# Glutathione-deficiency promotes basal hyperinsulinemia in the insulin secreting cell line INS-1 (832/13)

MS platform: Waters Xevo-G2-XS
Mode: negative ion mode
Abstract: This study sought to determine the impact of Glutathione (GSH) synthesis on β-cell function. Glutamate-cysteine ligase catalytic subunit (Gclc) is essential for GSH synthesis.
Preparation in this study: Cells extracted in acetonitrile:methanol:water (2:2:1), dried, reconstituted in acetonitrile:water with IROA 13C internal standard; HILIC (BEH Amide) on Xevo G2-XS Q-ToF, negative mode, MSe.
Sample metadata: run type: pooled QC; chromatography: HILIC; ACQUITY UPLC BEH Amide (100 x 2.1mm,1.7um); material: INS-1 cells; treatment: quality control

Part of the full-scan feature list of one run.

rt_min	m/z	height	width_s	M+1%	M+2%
7.75	427.078	5.3e4	2	13	-
7.75	425.289	3.0e4	2	-	-
7.75	699.234	8.3e3	2	-	-
7.75	494.163	7.7e3	2	-	-
7.75	447.060	7.6e3	3	-	-
7.75	425.456	7.4e3	1	-	-
7.75	272.089	6.3e3	3	-	-
7.75	512.571	1.8e4	2	39	-
7.75	1026.159	9.9e3	2	43	-
7.75	523.049	8.1e3	2	-	-
7.76	415.988	1.1e4	4	-	-
7.76	307.000	7.3e3	3	-	-
7.76	403.198	6.9e3	2	-	-
7.76	1123.035	5.0e4	2	121	-
7.76	292.947	1.6e4	3	-	-
7.76	748.350	1.3e4	2	120	-
7.76	381.985	1.0e4	3	-	-
7.76	559.907	7.3e3	3	-	-
7.77	371.928	1.0e5	3	4	2
7.77	565.954	4.7e4	4	13	-
7.77	218.945	2.8e4	4	-	-
7.77	383.930	1.6e4	3	-	-
7.77	382.943	1.5e4	3	-	-
7.77	328.923	1.0e4	3	-	-
7.77	341.917	9.6e3	3	-	-
7.77	625.935	8.9e3	4	24	-
7.77	241.013	8.9e3	2	-	-
7.77	503.995	7.8e3	4	-	-
7.77	454.975	7.1e3	3	-	-
7.77	148.963	6.2e3	3	-	-
7.77	507.329	9.3e4	3	-	-
7.77	507.482	9.2e4	3	-	-
7.77	944.454	9.1e4	2	163	-
7.77	547.943	7.2e4	3	12	10
7.77	507.619	6.6e4	3	-	-
7.77	587.979	5.3e4	3	23	23
7.77	1012.987	4.7e4	3	21	7
7.77	516.971	4.2e4	3	21	-
7.77	1034.962	2.4e4	3	32	18
7.77	426.229	2.1e4	3	-	-
7.77	201.025	1.9e4	5	20	16
7.77	134.046	1.5e4	3	-	-
7.77	708.336	1.1e4	2	46	-
7.77	708.085	7.1e3	2	127	-
7.77	264.473	6.2e3	3	-	-
7.78	487.977	4.6e4	3	12	-
7.78	158.924	3.7e4	3	-	-
7.78	352.923	3.6e4	2	8	4
7.78	263.475	3.4e4	4	25	-
7.78	370.934	2.4e4	3	-	-
7.78	517.470	1.3e4	3	72	-
7.78	256.903	1.0e4	3	-	-
7.78	510.367	9.8e3	3	-	-
7.78	994.942	6.5e3	2	105	-
7.78	639.301	1.1e4	2	108	-
7.78	231.979	6.9e3	3	-	-
7.78	450.934	6.8e3	2	-	-
7.79	248.960	2.6e4	3	-	-
7.79	176.934	2.0e4	4	-	-
7.79	639.554	1.6e4	2	-	-
7.79	402.010	5.8e4	3	-	-
7.79	325.184	3.9e4	10	18	5
7.79	339.939	2.0e4	2	-	-
7.79	96.961	1.9e4	3	-	-
7.79	990.151	1.4e4	2	166	-
7.79	311.168	1.0e4	12	20	-
7.79	621.541	9.0e3	2	95	-
7.79	270.915	7.6e3	2	-	-
7.79	437.140	7.1e3	4	-	-
7.79	1138.540	6.8e3	2	122	-
7.79	320.978	6.1e3	4	-	-
7.80	606.073	2.5e4	13	18	-
7.80	621.793	1.2e4	2	38	-
7.80	236.904	9.6e3	2	-	-
7.80	386.927	1.1e4	2	-	-
7.81	1153.538	2.5e4	2	119	-
7.81	768.685	7.4e3	2	98	-
7.81	416.964	6.5e3	3	-	-
7.81	241.013	1.9e4	2	-	-
7.81	373.090	1.3e4	2	-	-
7.82	391.099	6.7e4	2	14	-
7.82	347.108	1.7e4	1	14	-
7.82	579.269	1.2e4	1	-	-
7.82	1084.873	7.6e4	2	185	-
7.82	423.334	4.4e4	2	-	-
7.82	813.654	2.2e4	2	59	-
7.82	813.902	2.2e4	2	-	-
7.82	303.082	1.4e4	2	-	-
7.82	423.499	1.2e4	1	-	-
7.82	421.055	8.9e3	2	-	-
7.82	620.055	8.6e3	2	-	-
7.82	662.158	6.3e3	3	30	-
7.82	650.719	6.3e3	2	-	-
7.83	788.848	2.1e4	2	82	-
7.83	762.280	1.8e4	2	-	-
7.83	813.401	1.2e4	3	51	-
7.83	191.270	1.0e4	3	-	-
7.83	802.373	8.9e3	2	121	-
7.83	503.199	7.7e3	2	-	-
7.83	802.195	6.3e3	2	-	-
7.83	427.078	2.8e4	1	-	-
7.83	425.291	9.3e3	2	-	-
7.83	705.257	8.3e3	2	34	-
7.83	702.072	7.7e3	3	37	-
7.83	494.160	7.1e3	2	-	-
7.84	294.082	7.7e4	2	11	3
7.84	308.098	3.1e4	2	15	-
7.84	156.077	1.7e4	3	8	15
7.84	261.071	1.6e4	2	-	-
7.84	237.090	1.3e4	3	-	-
7.84	304.061	7.9e3	2	-	-
7.84	306.076	7.9e3	2	-	-
7.84	680.068	4.1e4	2	-	-
7.84	469.203	3.3e4	2	17	9
7.84	679.815	2.8e4	2	106	-
7.84	1044.171	1.7e4	2	181	-
7.84	680.568	1.5e4	2	-	-
7.84	866.742	1.3e4	2	141	-
7.84	404.127	1.1e4	2	-	-
7.84	495.110	8.7e3	1	-	-
7.84	553.090	7.4e3	1	-	-
7.84	307.115	7.0e3	2	-	-
7.84	349.054	6.2e3	2	-	-
7.85	442.018	4.7e4	1	-	-
7.86	662.307	2.0e4	2	-	-
7.86	951.940	1.3e4	2	95	-
7.86	662.056	1.2e4	2	110	-
7.86	662.809	6.8e3	2	-	-
7.87	445.940	8.3e4	2	-	-
7.87	444.941	7.3e4	2	-	-
7.87	128.034	7.2e4	3	-	-
7.87	441.943	6.3e4	2	10	60
7.87	196.062	5.3e4	2	-	-
7.87	320.389	5.1e4	2	-	-
7.87	446.943	5.1e4	2	-	-
7.87	1138.891	3.4e4	2	202	-
7.87	342.044	2.8e4	2	14	-
7.87	240.333	2.7e4	2	-	-
7.87	216.052	2.2e4	3	-	-
7.87	303.375	1.9e4	2	-	-
7.87	649.119	1.9e4	2	23	7
7.87	380.027	1.8e4	3	16	-
7.87	362.018	1.6e4	4	17	-
7.87	854.165	1.4e4	2	55	-
7.87	172.060	1.3e4	3	-	-
7.87	404.065	8.7e3	2	-	-
7.87	853.920	8.5e3	2	140	-
7.87	424.036	6.9e3	4	-	-
7.87	665.079	6.5e3	1	-	-
7.88	327.051	2.8e4	3	-	-
7.88	1073.005	1.5e4	2	115	-
7.88	259.020	7.2e3	3	-	-
7.88	714.997	6.2e3	2	105	-
7.88	521.983	3.8e4	4	12	3
7.88	338.048	1.6e4	2	-	-
7.89	1137.033	8.1e4	2	127	-
7.89	757.684	4.2e4	2	123	-
7.89	272.089	7.7e3	3	-	-
7.89	568.262	6.3e3	2	-	-
7.90	582.116	4.9e4	1	23	11
7.90	593.523	2.3e4	2	-	-
7.90	465.981	1.9e4	3	-	-
7.90	593.270	1.6e4	2	87	-
7.90	1076.545	6.7e3	2	160	-
7.90	594.024	6.6e3	2	-	-
7.90	442.049	3.2e4	2	30	-
7.91	502.989	8.8e4	3	-	-
7.91	520.999	3.8e4	3	-	-
7.91	885.111	1.8e4	2	27	16
7.91	520.013	1.2e4	5	-	-
7.91	441.033	8.6e3	4	-	-
7.91	136.963	5.0e4	4	-	-
7.91	579.026	6.2e3	3	-	-
7.92	256.903	5.5e4	3	-	-
7.92	313.923	5.3e4	2	-	-
7.92	855.183	2.3e4	2	31	12
7.92	400.955	1.7e4	6	-	-
7.92	1154.529	1.6e4	3	32	-
7.92	1154.034	1.4e4	2	96	-
7.92	422.087	1.3e4	5	-	-
7.92	418.029	1.2e4	2	16	-
7.92	564.953	9.7e3	3	-	-
7.92	403.198	9.2e3	2	-	-
7.92	451.999	7.7e3	2	-	-
7.92	251.961	7.7e3	2	-	-
7.92	483.468	9.5e4	2	-	-
7.92	542.927	6.0e4	2	13	8
7.92	464.949	4.6e4	2	-	-
7.92	484.554	3.8e4	2	-	-
7.92	484.382	3.6e4	2	-	-
7.92	387.047	2.6e4	15	21	-
7.92	480.974	1.1e4	3	-	-
7.92	566.963	6.7e3	2	-	-
7.92	575.980	6.6e3	2	-	-
7.93	158.924	7.0e4	3	-	-
7.93	372.959	4.5e4	4	-	-
7.93	811.704	3.5e4	2	118	-
7.93	355.935	9.6e3	4	-	-
7.93	353.002	1.5e4	2	-	-
7.93	634.035	1.5e4	2	-	-
7.93	358.879	1.5e4	2	-	-
7.93	218.945	1.1e4	2	-	-
7.93	633.787	1.0e4	2	104	-
7.94	518.983	2.3e4	5	-	-
7.94	416.971	1.1e4	3	-	-
7.94	328.923	1.0e4	1	-	-
7.94	254.914	6.3e3	4	-	-
7.94	373.945	2.6e4	2	-	-
7.94	606.073	1.7e4	13	21	-
7.94	96.961	1.2e4	3	-	-
7.95	620.022	8.1e4	2	14	4
7.95	236.904	1.5e4	4	-	-
7.95	742.067	8.6e3	2	-	-
7.95	254.911	7.0e3	4	-	-
7.95	296.870	6.8e3	3	-	-
7.95	1016.463	6.7e4	2	102	-
7.95	1017.461	3.8e4	3	13	-
7.95	540.052	6.5e3	6	-	-
7.96	234.914	3.4e4	3	-	-
7.96	174.946	3.2e4	5	-	-
7.96	1137.527	2.1e4	3	110	-
7.96	329.006	6.8e3	2	-	-
7.96	294.879	6.2e3	3	-	-
7.97	772.166	2.7e4	2	-	-
7.97	534.567	2.6e4	2	42	-
7.97	318.046	6.5e3	3	-	-
7.97	495.956	8.8e3	6	-	-
7.98	610.113	1.4e4	5	-	-
7.98	247.035	1.4e4	2	-	-
7.98	159.055	9.6e3	2	-	-
7.98	715.111	3.2e4	2	26	16
7.98	611.714	2.8e4	2	-	-
7.98	633.126	2.1e4	2	23	23
7.98	548.111	1.7e4	3	24	14
7.98	667.064	1.2e4	3	28	-
7.98	800.833	1.1e4	2	91	-
7.98	612.600	8.8e3	1	-	-
7.98	272.089	8.6e3	3	-	-
7.98	812.698	8.1e3	2	-	-
7.98	338.048	6.2e3	4	-	-
7.99	1097.487	1.0e5	1	116	-
7.99	731.321	2.4e4	2	111	-
7.99	295.086	8.6e3	70	28	-
7.99	801.325	8.0e3	2	57	-
7.99	990.958	7.1e3	2	92	-
7.99	755.177	6.6e3	3	-	-
7.99	480.945	4.2e4	3	-	-
7.99	402.010	2.5e4	3	-	-
7.99	461.951	7.3e3	3	-	-
7.99	497.971	6.7e3	5	-	-
8.00	749.184	4.1e4	2	29	15
8.00	621.165	3.0e4	3	24	-
8.00	566.182	2.0e4	2	32	-
8.00	500.100	1.3e4	2	-	-
8.00	308.098	2.5e4	69	20	-
8.00	145.375	2.2e4	2	-	-
8.00	552.166	1.6e4	2	26	-
8.00	217.119	1.1e4	3	-	-
8.00	227.103	7.1e3	2	-	-
8.00	520.568	6.6e3	2	-	-
8.00	151.118	6.4e3	3	-	-
8.01	319.062	1.5e4	3	-	-
8.01	280.101	9.9e3	9	-	-
8.01	132.029	8.3e3	64	-	-
8.01	555.064	6.4e3	2	-	-
8.01	294.082	7.7e4	12	-	-
8.01	538.152	2.0e4	2	22	-
8.01	584.139	6.8e3	3	35	-
8.01	744.172	6.5e3	2	36	-
8.02	328.923	1.8e4	3	-	-
8.02	881.854	7.0e3	2	92	-
8.02	442.016	3.1e4	2	-	-
8.02	519.968	1.7e4	3	-	-
8.02	706.148	1.2e4	2	-	-
8.02	543.963	1.1e4	3	-	-
8.02	96.967	9.9e3	28	-	-
8.03	1071.180	2.2e4	2	37	-
8.03	546.072	1.1e4	2	38	-
8.03	356.385	7.7e3	2	45	-
8.03	669.149	6.4e3	3	31	-
8.03	449.319	4.3e4	2	-	-
8.03	369.094	3.0e4	2	-	-
8.03	449.490	1.1e4	1	-	-
8.03	254.990	9.5e3	2	-	-
8.03	345.092	7.4e3	2	-	-
8.03	533.172	6.4e3	2	-	-
8.04	431.094	7.3e4	2	-	-
8.04	352.969	3.7e4	2	-	-
8.04	386.092	2.1e4	2	34	-
8.04	653.157	1.1e4	3	34	-
8.04	711.199	7.7e3	2	-	-
8.04	595.174	6.7e3	3	30	-
8.04	326.074	8.3e3	2	37	-
8.04	729.207	6.4e3	2	-	-
8.05	479.961	2.0e4	7	-	-
8.05	706.293	1.4e4	2	71	-
8.05	975.302	1.4e4	2	38	-
8.05	446.071	6.1e3	4	27	-
8.05	176.934	2.4e4	5	-	-
8.05	445.086	1.0e4	4	-	-
8.05	314.906	9.7e3	3	-	-
8.06	435.123	8.0e3	14	-	-
8.08	338.988	1.1e4	4	-	-
8.08	616.106	7.4e3	3	29	-
8.10	398.823	2.5e4	2	-	-
8.10	318.857	1.3e4	3	-	-
8.10	236.904	8.2e3	4	-	-
8.12	984.295	1.1e4	2	51	-
8.15	1137.354	2.9e4	2	44	17
8.15	159.113	9.0e3	3	-	-
8.16	1198.339	2.3e4	2	-	-
8.16	1199.698	6.3e3	3	-	-
8.17	1118.382	1.4e4	2	25	-
8.17	1048.423	1.1e4	2	-	-
8.17	1118.523	1.1e4	2	33	-
8.17	556.165	7.6e3	2	52	-
8.17	986.693	7.4e3	2	-	-
8.17	1048.549	7.1e3	3	-	-
8.17	1198.553	1.4e4	2	-	-
8.18	609.207	1.4e4	2	54	-
8.18	217.001	6.1e3	3	-	-
8.19	478.791	8.3e3	2	-	-
8.19	690.233	1.3e4	2	63	-
8.19	236.904	7.2e3	3	-	-
8.20	620.685	8.0e3	2	24	-
8.23	191.159	6.8e3	12	-	-
8.24	248.973	8.9e3	8	-	-
8.24	477.188	6.5e3	35	-	-
8.25	236.907	8.5e3	15	-	-
8.25	329.005	6.8e3	23	-	-
8.27	312.891	1.7e4	21	-	-
8.28	252.924	1.1e4	21	11	-
8.28	372.857	1.0e4	21	20	-
8.29	425.080	4.6e4	38	-	-
8.29	294.879	2.5e4	12	-	-
8.29	256.962	8.0e3	8	-	-
8.31	280.105	7.3e3	4	-	-
8.32	234.914	8.1e4	25	-	-
8.35	174.947	4.8e4	38	-	-
8.35	235.913	7.4e3	26	-	-
8.36	256.958	8.4e3	4	-	-
8.39	248.970	7.7e3	3	-	-
8.41	134.864	1.1e4	3	-	-
8.41	132.867	9.6e3	3	-	-
8.44	343.994	3.5e4	15	-	-
8.48	248.973	8.4e3	6	-	-
8.48	280.105	7.6e3	5	16	-
8.50	307.152	1.0e4	3	-	-
8.51	280.101	7.9e3	4	-	-
8.54	237.090	5.0e4	81	-	-
8.54	248.970	7.9e3	8	-	-
8.61	273.889	6.7e3	23	-	-
8.64	248.973	8.0e3	3	-	-
8.65	280.105	9.4e3	15	-	-
8.65	449.159	6.2e3	25	-	-
8.67	280.101	9.3e3	3	-	-
8.67	273.892	6.5e3	3	-	-
8.67	274.883	6.4e3	6	-	-
8.69	307.150	1.4e4	18	-	-
8.72	280.101	8.8e3	16	-	-
8.73	248.970	8.2e3	4	-	-
8.76	286.914	6.2e3	4	-	-
8.76	248.973	7.6e3	3	-	-
8.77	274.883	9.6e3	6	-	-
8.77	449.158	6.7e3	52	-	-
8.77	469.202	6.1e3	31	-	-
8.78	683.266	7.5e3	5	31	14
8.84	431.148	6.3e3	72	-	-
8.85	248.970	8.3e3	8	-	-
8.87	274.883	1.2e4	5	-	-
8.91	280.105	7.9e3	4	-	-
8.92	274.879	1.2e4	14	-	-
8.92	286.910	8.0e3	3	-	-
8.92	248.973	8.0e3	4	-	-
8.98	273.889	7.1e3	51	-	-
9.02	221.031	6.4e3	15	-	-
9.04	234.917	3.7e4	3	-	-
9.05	255.232	1.0e4	70	-	-
9.06	286.910	9.9e3	8	-	-
9.07	234.914	3.6e4	2	-	-
9.13	280.101	7.0e3	4	-	-
9.14	234.917	3.7e4	15	-	-
9.17	280.101	6.8e3	2	-	-
9.19	274.879	1.7e4	5	-	-
9.19	286.910	1.0e4	3	-	-
9.19	280.105	7.6e3	3	-	-
9.23	286.914	1.1e4	10	-	-
9.26	280.101	6.3e3	7	-	-
9.30	256.958	2.6e4	2	-	-
9.30	177.902	7.7e3	69	-	-
9.31	274.879	1.8e4	4	-	-
9.31	221.028	7.6e3	5	-	-
9.33	194.905	2.4e4	71	-	-
9.35	248.973	9.1e3	3	-	-
9.37	258.922	6.2e3	33	-	-
9.37	256.958	2.7e4	5	-	-
9.37	248.970	9.4e3	3	-	-
9.40	286.914	1.2e4	8	-	-
9.40	221.031	7.7e3	5	-	-
9.41	178.982	6.2e3	73	-	-
